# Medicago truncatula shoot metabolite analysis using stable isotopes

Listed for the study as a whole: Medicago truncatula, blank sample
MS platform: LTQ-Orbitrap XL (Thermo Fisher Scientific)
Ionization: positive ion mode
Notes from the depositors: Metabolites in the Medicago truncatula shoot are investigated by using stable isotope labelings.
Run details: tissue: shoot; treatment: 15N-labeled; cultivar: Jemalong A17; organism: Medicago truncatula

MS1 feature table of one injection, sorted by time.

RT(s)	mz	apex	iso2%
429	154.066	3.8e5	-
429	356.119	3.5e5	-
429	207.113	3.3e5	-
429	335.095	3.2e5	-
429	197.048	3.0e5	-
429	212.113	2.8e5	-
429	247.084	2.8e5	-
429	107.070	2.7e5	-
429	177.040	2.7e5	-
429	351.062	2.6e5	-
429	670.099	2.6e5	-
429	313.113	2.6e5	-
429	217.069	2.5e5	-
429	148.072	2.5e5	-
429	176.069	2.5e5	-
429	189.076	2.3e5	-
429	251.066	2.3e5	-
429	243.121	2.3e5	-
429	167.093	2.2e5	-
429	669.102	2.2e5	-
429	303.167	2.2e5	-
429	175.060	2.2e5	-
429	332.109	2.2e5	-
429	341.121	2.1e5	-
429	607.209	2.0e5	-
429	153.069	2.0e5	-
429	181.053	2.0e5	-
429	219.061	1.8e5	-
429	105.055	1.8e5	-
429	102.091	1.8e5	-
429	289.105	1.7e5	-
429	221.092	1.7e5	-
429	239.089	1.6e5	-
429	461.187	1.6e5	-
429	368.156	1.6e5	-
429	267.073	1.5e5	-
429	157.041	1.5e5	-
429	683.144	1.5e5	-
429	359.101	1.5e5	-
429	219.087	1.5e5	-
429	151.097	1.4e5	-
429	301.126	1.4e5	-
429	223.077	1.4e5	-
429	200.137	1.3e5	-
429	305.088	1.3e5	-
429	328.161	1.3e5	-
429	277.064	1.2e5	-
431	118.086	8.5e5	-
431	191.118	7.8e5	-
431	133.089	6.0e5	-
431	130.098	5.7e5	-
431	276.184	5.3e5	-
431	361.054	4.9e5	-
431	310.075	4.7e5	-
431	273.193	4.7e5	-
431	217.130	4.0e5	-
431	345.080	3.9e5	-
431	181.066	2.8e5	-
431	274.190	2.6e5	-
431	291.105	2.5e5	-
431	374.166	2.3e5	-
431	284.098	2.3e5	-
431	292.179	2.3e5	-
431	290.185	2.2e5	-
431	354.153	2.1e5	-
431	309.078	2.1e5	-
431	307.079	2.0e5	-
431	305.083	2.0e5	-
431	112.087	1.8e5	-
431	345.131	1.7e5	-
431	349.116	1.7e5	-
431	115.078	1.7e5	-
431	357.140	1.7e5	-
431	277.181	1.6e5	-
431	667.171	1.6e5	-
431	619.142	1.4e5	-
431	275.187	1.3e5	-
432	309.576	4.0e5	-
432	249.072	2.0e5	-
432	618.145	1.6e5	-
433	417.210	5.3e5	-
433	343.173	2.5e5	-
433	170.034	1.9e5	-
433	387.200	1.5e5	-
433	162.018	1.4e5	-
433	431.189	1.4e5	-
433	416.213	1.3e5	-
435	461.200	2.2e5	-
435	152.071	1.5e5	-
435	323.029	1.4e5	-
435	354.176	1.3e5	-
436	355.173	4.5e5	-
436	339.060	1.4e5	-
436	235.013	1.3e5	-
438	211.097	1.2e5	-
439	124.526	1.4e5	-
441	254.124	5.9e5	-
442	195.088	4.7e5	-
442	259.079	4.2e5	-
442	171.149	4.1e5	-
442	311.083	3.7e5	-
442	275.053	3.3e5	-
442	237.097	3.2e5	-
442	139.052	2.9e5	-
442	310.085	2.0e5	20
444	158.118	7.2e5	-
444	282.155	2.0e5	-
445	360.150	4.2e5	-
445	221.118	1.6e5	-
452	365.106	2.5e5	-
463	171.149	4.1e5	-
465	301.213	1.4e5	-
467	195.088	4.6e5	-
475	134.058	3.4e5	-
477	119.083	4.7e5	-
480	242.124	1.9e5	-
482	247.079	1.6e5	-
485	283.114	1.6e5	-
487	195.088	4.9e5	-
489	217.069	1.2e5	-
492	195.088	4.6e5	-
503	340.124	2.6e5	-
510	391.285	4.5e5	-
516	125.986	3.1e5	-
516	314.181	1.3e5	-
518	144.102	5.5e5	-
526	171.149	4.2e5	-
526	436.343	3.3e5	-
542	125.986	3.4e5	-
551	119.083	1.5e5	-
573	151.056	7.2e5	4
573	171.149	3.9e5	-
573	125.986	3.3e5	-
573	150.059	1.9e5	-
573	171.992	1.2e5	-
575	195.088	5.8e5	-
575	141.047	1.7e5	-
579	352.340	2.1e5	-
588	133.089	1.8e5	-
588	130.098	1.7e5	-
592	155.063	2.5e5	-
592	150.078	1.8e5	-
592	154.066	1.7e5	-
594	191.118	1.8e5	-
594	189.124	1.4e5	-
594	130.965	1.2e5	-
596	149.084	7.6e5	-
596	151.055	3.0e5	-
596	153.128	1.4e5	-
596	147.090	1.3e5	-
598	330.140	4.9e5	-
598	303.203	4.1e5	-
598	356.119	2.8e5	-
598	221.118	2.5e5	-
598	217.130	2.5e5	-
598	335.095	2.3e5	-
598	624.235	2.0e5	-
598	220.121	1.6e5	-
598	295.103	1.6e5	-
598	306.194	1.3e5	-
599	286.150	6.4e5	-
599	269.123	5.5e5	-
599	310.086	5.1e5	-
599	291.105	4.1e5	-
599	353.056	4.0e5	-
599	157.042	3.7e5	-
599	139.053	3.5e5	-
599	135.065	3.4e5	-
599	352.059	3.1e5	-
599	152.059	2.9e5	-
599	275.053	2.5e5	-
599	154.061	2.5e5	-
599	137.081	2.4e5	-
599	153.051	2.4e5	-
599	219.087	2.3e5	-
599	670.099	2.1e5	-
599	105.050	2.1e5	-
599	101.060	2.0e5	-
599	669.102	1.5e5	-
599	225.092	1.5e5	-
599	157.047	1.2e5	-
599	189.089	1.2e5	-
601	210.061	8.5e5	-
601	321.116	5.6e5	-
601	238.075	4.8e5	-
601	239.072	4.4e5	-
601	282.155	4.3e5	-
601	299.134	4.1e5	-
601	353.156	3.8e5	-
605	215.016	7.9e5	-
606	314.181	2.7e5	-
610	162.076	4.2e5	-
614	135.055	7.1e5	-
614	263.088	3.4e5	5
614	227.064	2.4e5	5
615	228.061	1.7e5	-
615	264.085	1.4e5	-
617	162.076	6.2e5	-
617	207.134	3.1e5	-
617	276.987	1.4e5	-
